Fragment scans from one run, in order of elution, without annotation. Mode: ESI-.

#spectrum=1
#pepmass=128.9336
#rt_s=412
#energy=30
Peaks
55.908 <999>
55.279 <982>
97.734 <906>
END

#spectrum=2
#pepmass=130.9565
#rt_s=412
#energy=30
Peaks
87.163 <999>
57.301 <960>
123.048 <901>
86.364 <875>
101.929 <830>
127.012 <827>
88.393 <826>
69.320 <823>
109.271 <821>
59.491 <769>
82.126 <740>
END

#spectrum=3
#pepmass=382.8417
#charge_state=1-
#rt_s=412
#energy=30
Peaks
128.958 <999>
130.956 <317>
END

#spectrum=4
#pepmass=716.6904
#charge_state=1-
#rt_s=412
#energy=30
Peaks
128.958 <999>
296.882 <231>
212.920 <77>
380.845 <46>
END

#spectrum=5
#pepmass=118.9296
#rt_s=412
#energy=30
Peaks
95.694 <999>
70.018 <970>
105.356 <963>
52.917 <894>
END

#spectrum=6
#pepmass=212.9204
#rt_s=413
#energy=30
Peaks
128.958 <999>
END

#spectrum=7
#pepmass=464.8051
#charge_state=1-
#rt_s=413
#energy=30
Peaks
128.958 <999>
END

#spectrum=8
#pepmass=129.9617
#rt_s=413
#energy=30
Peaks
82.224 <999>
93.473 <968>
END

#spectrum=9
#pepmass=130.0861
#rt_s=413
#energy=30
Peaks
130.086 <999>
74.522 <36>
114.290 <34>
58.249 <34>
END

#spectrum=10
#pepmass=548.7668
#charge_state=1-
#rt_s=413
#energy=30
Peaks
128.958 <999>
296.882 <73>
212.921 <63>
END

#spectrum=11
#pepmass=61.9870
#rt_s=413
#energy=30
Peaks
61.987 <999>
END

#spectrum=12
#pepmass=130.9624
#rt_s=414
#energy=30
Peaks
83.359 <999>
103.281 <965>
53.082 <826>
57.067 <823>
53.102 <816>
67.684 <810>
54.451 <760>
END

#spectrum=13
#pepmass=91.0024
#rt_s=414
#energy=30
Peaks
65.559 <999>
70.024 <979>
66.554 <946>
57.478 <935>
END

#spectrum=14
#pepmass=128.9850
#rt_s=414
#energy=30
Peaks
111.444 <999>
89.210 <943>
97.952 <859>
71.555 <828>
70.116 <801>
60.677 <784>
END

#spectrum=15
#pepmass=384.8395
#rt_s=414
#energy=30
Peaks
128.958 <999>
130.956 <889>
132.960 <40>
END

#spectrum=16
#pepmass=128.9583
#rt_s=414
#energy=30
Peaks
63.686 <999>
84.544 <971>
67.237 <928>
68.801 <922>
55.462 <849>
80.127 <839>
END

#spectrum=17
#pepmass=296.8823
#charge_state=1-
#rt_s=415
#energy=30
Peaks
128.958 <999>
END

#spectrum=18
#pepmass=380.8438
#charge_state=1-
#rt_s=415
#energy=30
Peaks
128.958 <999>
END

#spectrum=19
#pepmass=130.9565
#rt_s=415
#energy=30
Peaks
59.045 <999>
73.894 <989>
61.799 <977>
END

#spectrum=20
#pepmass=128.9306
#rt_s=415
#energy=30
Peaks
63.332 <999>
74.950 <983>
64.537 <846>
61.985 <740>
END

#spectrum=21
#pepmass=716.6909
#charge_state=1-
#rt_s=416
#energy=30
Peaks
128.958 <999>
296.882 <249>
212.921 <88>
380.844 <44>
END

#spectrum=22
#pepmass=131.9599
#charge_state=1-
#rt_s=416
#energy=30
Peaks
60.694 <999>
129.566 <995>
54.778 <923>
53.337 <904>
56.918 <821>
55.896 <738>
END

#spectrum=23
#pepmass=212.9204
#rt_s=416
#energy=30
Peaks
128.958 <999>
END

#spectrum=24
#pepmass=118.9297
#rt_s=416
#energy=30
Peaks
72.302 <999>
82.225 <853>
END

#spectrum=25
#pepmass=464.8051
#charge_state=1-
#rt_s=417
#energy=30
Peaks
128.958 <999>
END

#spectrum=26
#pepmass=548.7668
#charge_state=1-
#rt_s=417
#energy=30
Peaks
128.958 <999>
296.883 <97>
212.920 <76>
END

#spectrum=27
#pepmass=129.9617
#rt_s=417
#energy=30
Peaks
72.852 <999>
93.198 <921>
58.330 <912>
85.276 <909>
93.292 <857>
END

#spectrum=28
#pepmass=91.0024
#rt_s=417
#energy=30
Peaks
85.144 <999>
65.064 <927>
END

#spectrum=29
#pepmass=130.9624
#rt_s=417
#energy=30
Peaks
116.640 <999>
75.240 <980>
69.366 <978>
97.672 <868>
53.774 <857>
54.113 <806>
END

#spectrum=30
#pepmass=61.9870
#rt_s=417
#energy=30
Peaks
61.987 <999>
END

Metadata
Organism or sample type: Arabidopsis thaliana
Acquired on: Thermo Q Exactive HF hybrid Orbitrap
Method: HILIC amide, negative mode
Material: plant tissue
Data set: Arabidopsis Nit1 knockout metabolomics
